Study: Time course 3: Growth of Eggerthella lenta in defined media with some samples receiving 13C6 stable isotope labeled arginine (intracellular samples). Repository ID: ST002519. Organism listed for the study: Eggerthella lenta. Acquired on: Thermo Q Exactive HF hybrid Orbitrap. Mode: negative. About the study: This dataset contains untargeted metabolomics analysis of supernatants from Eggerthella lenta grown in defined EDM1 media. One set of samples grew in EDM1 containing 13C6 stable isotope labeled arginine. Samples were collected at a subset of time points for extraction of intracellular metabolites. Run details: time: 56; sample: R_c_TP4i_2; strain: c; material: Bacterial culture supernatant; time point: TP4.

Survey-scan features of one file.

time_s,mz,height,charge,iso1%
534,172.8305,1.5e4,-,-
534,317.8306,1.4e4,-,-
534,85.0044,1.3e4,-,-
534,142.9818,1.3e4,-,-
534,257.8195,4.3e4,-,-
534,255.8224,3.7e4,-,-
534,121.9441,2.7e4,-,-
534,170.8334,2.6e4,-,-
534,132.9002,1.7e4,-,-
534,238.9131,1.2e4,-,-
535,160.8421,2.2e4,-,-
535,170.8710,1.3e4,-,-
536,104.0354,1.4e5,-,-
536,207.9188,3.5e4,-,-
536,136.8631,1.9e4,-,-
536,265.8512,1.8e4,-,-
536,159.8869,1.5e4,-,-
536,259.8165,1.3e4,-,-
537,89.0245,1.7e5,-,-
537,187.8612,2.9e4,-,-
537,140.9176,2.8e4,-,-
537,167.9973,6.4e4,-,-
537,184.9160,3.2e4,-,-
537,91.0071,2.0e4,-,-
538,91.0205,3.2e4,-,-
540,90.9886,3.5e4,-,-
540,115.8989,3.1e4,-,-
540,116.9063,1.8e4,-,-
540,115.9158,1.5e4,-,-
541,134.8652,5.0e4,-,-
541,326.9037,4.2e4,-,-
541,248.9607,4.0e4,-,-
541,162.8392,2.0e4,-,-
541,219.8457,1.4e4,-,-
541,137.8919,1.2e4,-,-
543,130.0510,1.3e5,-,-
543,243.8995,2.1e4,-,-
543,100.9150,1.6e4,-,-
543,212.0208,1.4e4,-,-
544,214.1311,6.9e4,-,-
544,115.8976,3.7e4,-,-
544,146.9332,2.4e4,-,-
544,260.9164,1.9e4,-,-
544,239.9034,1.7e4,-,-
544,275.9063,1.5e4,-,-
544,144.9570,1.4e4,-,-
544,103.0401,1.3e4,-,-
544,282.1185,1.5e4,-,-
544,115.9170,1.3e4,-,-
545,194.9244,2.5e4,-,-
545,322.9142,1.7e4,-,-
546,91.0074,2.0e4,-,-
546,115.9260,1.7e4,-,-
546,216.8768,1.3e4,-,-
547,201.9063,7.6e4,1,13
547,174.9562,4.1e4,-,-
547,148.9702,2.5e4,-,-
547,169.8341,1.8e4,-,-
547,144.9433,1.5e4,-,-
547,174.8872,1.4e4,-,-
547,90.9886,4.0e4,-,-
547,115.8990,3.0e4,-,-
547,90.9337,2.2e4,-,-
547,116.9065,1.9e4,-,-
547,115.9160,1.7e4,-,-
547,350.0492,1.5e4,-,-
547,144.8930,1.4e4,-,-
547,112.9647,1.4e4,-,-
547,400.8572,1.2e4,-,-
548,91.0200,5.1e4,-,-
548,116.9524,2.3e4,-,-
548,146.9994,2.3e4,-,-
548,113.0084,1.6e4,-,-
548,212.1334,1.5e4,-,-
548,167.8368,1.5e4,-,-
548,96.0092,1.4e4,-,-
549,146.9387,1.6e5,-,-
549,100.9529,1.4e4,-,-
550,254.9267,3.0e4,-,-
550,211.8856,1.3e4,-,-
550,164.9571,1.9e5,-,-
550,78.9586,9.4e4,-,-
550,161.9137,7.0e4,-,-
550,216.8539,6.3e4,-,-
550,316.8538,4.6e4,-,-
550,336.8877,3.9e4,-,-
550,165.0405,3.1e4,-,-
550,132.0303,1.8e4,-,-
551,237.8978,1.8e5,-,-
551,216.9286,1.6e5,-,-
551,159.9653,1.5e5,-,-
551,296.8204,1.0e5,-,-
551,390.8711,3.2e4,-,-
551,198.9179,2.4e4,-,-
552,294.8719,1.9e5,-,-
552,198.8935,1.1e5,-,-
552,144.0455,2.4e4,-,-
552,146.9233,2.2e4,-,-
552,214.0711,7.1e4,-,-
552,490.8820,2.9e4,-,-
